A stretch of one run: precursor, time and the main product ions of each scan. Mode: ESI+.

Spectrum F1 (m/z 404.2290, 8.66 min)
#ProductMz INTENSITY
188.9059 32
247.8198 29
278.8965 28
317.8811 29
318.8609 28
320.3131 33
322.8857 100
324.8054 71
324.8910 41
347.2838 32

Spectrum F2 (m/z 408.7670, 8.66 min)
#ProductMz INTENSITY
141.9660 15
163.1423 10
203.1070 51
260.8445 11
325.1942 11
327.2115 52
328.2112 15
345.2198 17
368.2365 100
369.1958 12

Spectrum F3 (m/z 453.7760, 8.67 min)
#ProductMz INTENSITY
330.3260 50
334.3030 96
350.8722 44
350.8936 78
363.2536 35
371.7958 41
395.8792 100
396.8799 35
413.2501 45
413.2735 32

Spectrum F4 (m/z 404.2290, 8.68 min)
#ProductMz INTENSITY
214.9328 23
232.8557 22
248.8899 37
273.7992 29
276.8335 26
278.9038 26
318.7987 32
322.8269 29
322.8836 100
324.8847 35

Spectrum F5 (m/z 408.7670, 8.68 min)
#ProductMz INTENSITY
151.0765 14
203.1055 100
204.1119 23
205.1250 15
274.3259 13
325.1909 12
327.2134 87
350.8324 27
368.2363 92
369.2380 24

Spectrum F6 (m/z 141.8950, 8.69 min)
#ProductMz INTENSITY
60.9875 19
102.0140 100
103.9569 28
120.0245 10

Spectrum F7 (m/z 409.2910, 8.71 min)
#ProductMz INTENSITY
191.1096 23
203.1075 95
211.0228 29
260.8392 22
262.8541 21
327.2007 54
327.2177 62
368.2388 100
369.2439 20
409.2958 35

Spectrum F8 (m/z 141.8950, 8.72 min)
#ProductMz INTENSITY
60.9865 16
102.0137 100
103.9557 31
120.0246 3

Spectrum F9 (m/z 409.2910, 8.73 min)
#ProductMz INTENSITY
203.1097 27
254.8200 9
262.8546 7
293.8142 7
325.1862 8
327.2121 72
345.2252 17
350.8357 14
368.2379 100
369.2481 10

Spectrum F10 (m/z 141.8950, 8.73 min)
#ProductMz INTENSITY
60.9868 14
102.0139 100
102.1114 2
103.9572 17
120.0232 5

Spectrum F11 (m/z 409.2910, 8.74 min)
#ProductMz INTENSITY
281.2101 11
297.1660 12
307.8117 13
325.1909 14
327.2124 100
328.2220 11
345.2204 16
368.2384 98
368.2796 10
369.2602 16

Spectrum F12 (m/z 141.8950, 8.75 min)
#ProductMz INTENSITY
60.9869 14
102.0141 100
103.0173 3
103.9559 16
120.0256 7

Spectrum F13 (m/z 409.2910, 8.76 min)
#ProductMz INTENSITY
262.8507 11
276.8719 6
307.8368 7
325.1974 10
327.2100 87
328.2120 18
332.8043 6
345.2243 16
368.2385 100
369.2440 17

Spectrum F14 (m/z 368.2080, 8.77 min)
#ProductMz INTENSITY
225.8891 26
261.8493 35
262.8312 33
266.9893 32
267.8867 33
268.9000 32
284.8833 26
292.9213 33
327.0815 100
328.0793 32

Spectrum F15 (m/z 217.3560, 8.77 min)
#ProductMz INTENSITY
92.9013 12
96.9619 100
114.9690 8
128.9578 9
133.9284 45
135.9261 11
137.9886 56
160.0014 22
178.0111 34
202.0340 10

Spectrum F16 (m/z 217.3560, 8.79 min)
#ProductMz INTENSITY
93.8967 11
96.9615 100
128.9522 11
133.9275 29
134.9294 7
137.9871 52
138.9614 7
160.0094 10
178.0125 16
180.0094 8

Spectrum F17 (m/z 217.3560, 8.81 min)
#ProductMz INTENSITY
96.9612 100
114.9791 10
128.9522 25
133.9274 51
134.9286 10
137.9886 58
138.9657 14
176.9563 11
178.0118 12
201.0489 18

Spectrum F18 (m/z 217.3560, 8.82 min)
#ProductMz INTENSITY
96.9615 100
128.9501 20
133.9271 21
137.9872 40
142.0115 11
159.0755 6
160.0011 11
178.0084 7
179.9913 9
201.0474 7

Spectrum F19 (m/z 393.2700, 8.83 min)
#ProductMz INTENSITY
224.7970 36
232.8869 77
262.3072 62
267.8586 79
276.8793 88
287.8297 60
315.8682 40
331.9720 38
333.1692 100
350.8815 67

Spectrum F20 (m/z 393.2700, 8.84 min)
#ProductMz INTENSITY
172.8582 73
268.3276 66
276.8764 61
297.8024 66
311.1714 85
312.7834 70
312.9218 76
336.9315 100
338.9268 78
354.2242 91

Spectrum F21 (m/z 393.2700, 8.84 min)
#ProductMz INTENSITY
243.8303 77
276.8780 79
287.3043 70
313.0972 85
313.1832 75
333.9793 98
335.8938 92
353.2261 68
354.2153 80
354.2410 100

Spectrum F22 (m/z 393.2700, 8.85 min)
#ProductMz INTENSITY
110.1054 38
276.8892 100
286.8843 43
297.9529 39
302.3272 41
305.0660 59
336.9349 77
338.9359 63
350.8822 45
351.1355 71

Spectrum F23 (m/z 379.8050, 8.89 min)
#ProductMz INTENSITY
53.9860 30
270.8318 33
294.8540 29
299.1774 39
321.8785 26
338.9448 28
340.2066 45
340.2421 100
358.7613 36
367.6823 27

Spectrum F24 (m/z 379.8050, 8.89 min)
#ProductMz INTENSITY
172.8556 31
252.8717 33
259.9536 34
299.1780 48
301.8676 58
320.8498 46
320.8841 37
340.2445 100
341.0967 30
358.2726 31

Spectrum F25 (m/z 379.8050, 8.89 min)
#ProductMz INTENSITY
192.0748 35
242.8345 42
261.0025 34
264.8337 38
300.1913 30
321.8750 89
323.2107 29
340.2425 100
341.1805 39
341.2072 35

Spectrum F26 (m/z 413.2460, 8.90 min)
#ProductMz INTENSITY
260.8405 31
285.8385 71
290.8454 33
292.9197 34
334.8311 100
334.8466 37
338.9343 100
353.2278 40
355.0326 27
372.1731 28

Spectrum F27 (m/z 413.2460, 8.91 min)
#ProductMz INTENSITY
260.8326 25
290.8429 24
308.3506 15
331.3628 20
332.8421 20
334.8391 100
338.9253 66
353.2219 35
354.2509 17
395.0712 18

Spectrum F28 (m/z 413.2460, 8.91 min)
#ProductMz INTENSITY
248.8559 30
260.8343 33
286.8539 35
299.3413 37
311.2404 73
323.3272 44
334.8344 100
338.9272 56
353.2316 46
373.3416 33

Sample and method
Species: Lecanicillium psalliotae
Mass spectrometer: Xevo TQ MS
Strain: H35
Medium: brown rice
Study: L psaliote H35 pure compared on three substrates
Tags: Hyperparasite fungi
